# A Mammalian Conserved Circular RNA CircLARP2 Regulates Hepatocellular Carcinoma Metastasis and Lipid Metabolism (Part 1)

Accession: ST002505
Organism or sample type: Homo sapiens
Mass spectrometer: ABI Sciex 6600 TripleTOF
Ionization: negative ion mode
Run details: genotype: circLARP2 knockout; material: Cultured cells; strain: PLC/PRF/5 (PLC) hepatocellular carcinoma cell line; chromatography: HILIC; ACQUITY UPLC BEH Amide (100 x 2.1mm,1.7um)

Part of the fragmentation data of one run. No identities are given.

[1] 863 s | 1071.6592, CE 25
174.9561[1000]; 242.9448[165]; 146.9609[100]; 731.4354[51]; 591.5630[49]; 241.1650[44]; 166.1055[43]; 242.9744[42]

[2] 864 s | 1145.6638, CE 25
112.9850[1000]; 248.9617[265]; 180.9731[210]; 217.7929[79]; 748.7509[74]; 511.8036[70]; 374.1315[68]; 317.0434[64]

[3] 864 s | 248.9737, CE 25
248.9740[1000]; 112.9850[963]; 180.9104[41]; 180.9732[26]

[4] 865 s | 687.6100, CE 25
168.0430[1000]; 370.2479[831]; 360.3045[764]

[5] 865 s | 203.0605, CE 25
161.0130[1000]; 203.0606[241]; 118.9656[80]; 114.9383[68]; 158.9977[46]; 156.9990[41]; 160.8918[37]; 201.0448[23]

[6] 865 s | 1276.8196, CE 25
112.9847[1000]; 1162.8163[404]; 179.0555[336]; 301.9026[258]; 89.0236[219]; 174.9568[218]; 243.0491[193]; 161.0457[193]; 1184.8022[186]; 382.9485[174]; 1208.7152[158]; 605.7444[130]

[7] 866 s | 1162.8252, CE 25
179.0561[1000]; 161.0453[935]; 89.0236[857]; 101.0237[699]; 1162.8348[691]; 221.0674[577]; 143.0345[504]; 838.7067[413]; 113.0238[360]; 119.0347[338]; 676.6683[265]; 263.0785[197]; 112.9849[158]; 129.9754[142]; 301.9544[124]; 87.0081[116]; 131.0348[97]; 1000.7717[92]; 976.5603[91]; 169.8592[87]; 569.0177[77]; 899.8019[76]; 130.1111[75]; 126.1523[74]; 372.7420[73]

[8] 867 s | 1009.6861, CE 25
112.9850[1000]; 281.2495[289]; 279.2350[136]; 813.6876[93]; 180.9733[85]; 253.2167[78]; 255.2343[51]; 113.9884[32]; 301.7891[29]; 694.2916[27]; 126.1526[24]

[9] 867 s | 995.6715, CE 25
112.9848[1000]; 213.9736[114]; 180.9725[105]; 213.9516[91]; 799.6768[81]; 482.9406[68]; 926.0358[68]; 439.8831[65]; 394.8455[58]; 108.0954[49]

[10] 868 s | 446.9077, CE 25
174.9559[1000]; 242.9440[417]; 311.1690[36]; 427.8333[35]

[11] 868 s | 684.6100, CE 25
301.9518[1000]; 684.6057[600]

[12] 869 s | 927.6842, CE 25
112.9850[1000]; 799.6687[65]; 707.4702[27]; 140.9907[23]

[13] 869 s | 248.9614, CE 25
112.9849[1000]; 180.9094[35]; 180.9731[25]

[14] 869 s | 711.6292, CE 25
301.8976[1000]; 124.2247[971]; 186.1956[938]

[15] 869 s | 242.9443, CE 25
174.9559[1000]; 146.9608[240]

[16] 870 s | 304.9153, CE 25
174.9560[1000]; 146.9608[145]; 304.9156[36]

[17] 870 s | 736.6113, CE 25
112.9849[1000]; 89.0236[85]; 394.8854[37]; 337.9836[36]; 468.8760[33]; 87.0369[30]

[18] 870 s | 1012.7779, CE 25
303.2340[1000]; 329.2498[810]; 1012.7844[732]; 112.9852[405]; 216.7548[115]; 867.6281[99]; 186.9295[94]; 694.2086[85]; 78.9587[83]; 259.2439[80]; 109.9963[78]; 92.8577[74]

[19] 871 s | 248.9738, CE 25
112.9850[1000]; 248.9741[878]; 180.9106[42]; 180.9723[25]

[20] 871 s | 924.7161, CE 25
303.2344[1000]; 864.6873[402]; 112.9850[351]; 578.4618[88]; 703.0630[73]; 366.9805[68]; 391.3536[66]; 120.0316[65]; 94.9245[60]; 99.9194[58]; 208.0159[57]

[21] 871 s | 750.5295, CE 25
126.9043[1000]; 303.2354[147]; 89.0238[141]; 255.2345[131]; 227.2021[118]; 709.5477[70]; 206.0155[64]; 741.2767[63]; 741.8851[56]

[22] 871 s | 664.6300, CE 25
664.6315[1000]; 217.7977[312]; 173.9272[247]; 356.1918[247]

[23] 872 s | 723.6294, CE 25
213.9935[1000]; 304.2378[453]; 283.2669[415]; 509.8462[401]; 303.2314[347]; 412.4979[339]; 185.9973[322]

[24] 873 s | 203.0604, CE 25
161.0129[1000]; 203.0605[251]; 118.9657[109]; 114.9378[74]; 156.9987[48]; 158.9973[33]; 160.8928[29]; 201.0446[24]; 175.0657[23]

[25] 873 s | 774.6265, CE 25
112.9849[1000]; 126.9042[192]; 327.2324[53]; 591.8414[49]; 329.2509[47]

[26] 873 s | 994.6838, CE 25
112.9848[1000]; 180.9724[99]; 131.1714[62]; 834.6581[58]; 373.2548[52]

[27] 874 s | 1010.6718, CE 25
112.9849[1000]; 180.9738[99]; 301.9491[96]; 279.2354[62]; 281.2498[59]; 419.1603[55]; 146.9624[49]; 276.2465[47]; 233.7977[46]; 643.6118[45]; 430.2278[44]; 417.4138[43]; 183.0780[42]; 311.3609[40]

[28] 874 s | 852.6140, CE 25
337.3128[1000]; 784.6231[971]; 305.2491[852]; 281.2499[822]; 309.2818[668]; 365.3457[646]; 367.3591[278]; 217.7871[151]; 770.1544[116]; 140.0103[114]; 373.7520[112]; 278.0043[105]; 263.8289[92]; 785.4958[87]; 104.1263[85]

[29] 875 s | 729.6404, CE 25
281.2498[1000]; 282.2524[785]; 122.7229[319]; 108.3893[318]; 83.8755[313]

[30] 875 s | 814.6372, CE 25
281.2495[1000]; 267.2338[159]; 353.3445[75]; 365.3434[65]; 168.0428[58]; 367.3600[49]; 337.3131[42]; 550.4226[41]; 78.9582[36]; 253.2188[34]; 652.6600[21]

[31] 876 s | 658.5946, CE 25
217.1035[1000]; 120.9048[895]; 109.9882[776]; 80.0428[772]

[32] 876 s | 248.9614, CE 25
112.9850[1000]; 180.9108[48]; 180.9734[27]

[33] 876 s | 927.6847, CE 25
112.9850[1000]; 799.6649[72]; 317.2627[39]; 721.2667[36]; 216.8953[35]; 161.1743[34]

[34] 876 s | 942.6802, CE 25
112.9850[1000]; 281.2492[823]; 882.7003[512]; 393.3758[365]; 365.3452[208]; 309.2824[177]; 391.3611[118]; 419.3938[93]; 255.2331[78]; 301.9456[53]; 527.8884[51]; 217.1091[45]; 838.2525[44]; 654.8385[44]

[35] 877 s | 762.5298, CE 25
126.9044[1000]; 253.2178[85]; 255.2335[73]; 702.5453[64]; 112.9846[54]; 317.8348[38]; 181.7922[36]; 109.8612[31]

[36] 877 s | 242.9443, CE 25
174.9559[1000]; 146.9608[243]

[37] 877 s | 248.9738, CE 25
112.9849[1000]; 248.9740[792]; 180.9109[41]; 180.9725[22]

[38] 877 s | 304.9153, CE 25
174.9559[1000]; 146.9609[170]; 304.9148[30]

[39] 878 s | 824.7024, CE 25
662.6490[1000]; 89.0236[800]; 101.0237[708]; 119.0343[521]; 824.7018[432]; 113.0237[404]; 179.0551[135]; 406.4083[116]; 161.0452[115]; 143.0346[104]; 85.0285[62]; 614.6297[51]; 632.6318[47]; 381.3781[46]; 131.0339[41]; 392.3882[36]; 241.2560[35]; 83.0126[34]; 304.0817[33]; 368.1169[33]; 637.3359[31]; 95.0132[31]; 406.1327[30]; 99.0079[29]; 91.9500[27]; 144.1238[27]; 196.8161[26]

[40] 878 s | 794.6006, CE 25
115.9201[1000]; 158.9753[789]; 100.9330[174]; 281.2509[151]; 126.9049[114]; 301.9013[105]

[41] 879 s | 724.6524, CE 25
89.0236[1000]; 384.0742[32]; 194.9270[25]

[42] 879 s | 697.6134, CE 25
681.4558[1000]; 312.1090[965]; 279.9205[942]; 385.4427[900]; 112.0262[786]

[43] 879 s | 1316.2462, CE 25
634.6166[1000]; 378.2263[317]; 926.6348[301]; 226.1299[299]; 294.1067[299]; 720.0710[282]; 358.7672[269]

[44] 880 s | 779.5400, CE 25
779.5381[1000]; 103.9195[778]; 733.5334[726]; 301.9479[419]; 112.9849[361]; 185.9497[334]; 177.9572[270]; 495.3011[267]; 148.0786[241]; 478.3009[214]; 689.7313[206]; 242.9480[203]; 104.9266[200]

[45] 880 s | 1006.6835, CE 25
112.9849[1000]; 861.4067[69]; 180.9735[64]; 101.0113[60]

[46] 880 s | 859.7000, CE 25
799.6732[1000]; 168.0429[187]; 78.9583[62]; 215.0110[31]

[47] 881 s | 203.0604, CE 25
161.0130[1000]; 203.0606[245]; 118.9656[112]; 114.9381[85]; 156.9992[47]; 158.9977[46]; 160.8919[28]; 201.0449[27]; 115.9197[20]

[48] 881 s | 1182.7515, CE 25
112.9849[1000]; 180.9731[162]; 1000.7685[124]; 174.9565[106]; 242.9427[55]; 701.3645[50]; 155.9109[49]; 343.7231[48]; 217.7905[48]; 265.8887[42]

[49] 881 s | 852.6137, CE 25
281.2496[1000]; 784.6257[411]; 337.3125[340]; 365.3422[129]; 305.2497[126]; 309.2775[55]; 520.3810[54]; 440.8657[41]; 367.3593[38]; 571.2635[38]; 123.0608[34]; 123.9903[32]

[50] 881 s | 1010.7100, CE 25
112.9850[1000]; 281.2498[36]; 191.5190[23]; 448.4597[22]; 86.7102[22]; 130.7468[21]; 109.5514[20]

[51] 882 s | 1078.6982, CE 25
112.9849[1000]; 180.9728[91]; 616.0483[43]; 919.2571[39]; 128.1052[38]; 206.1828[38]
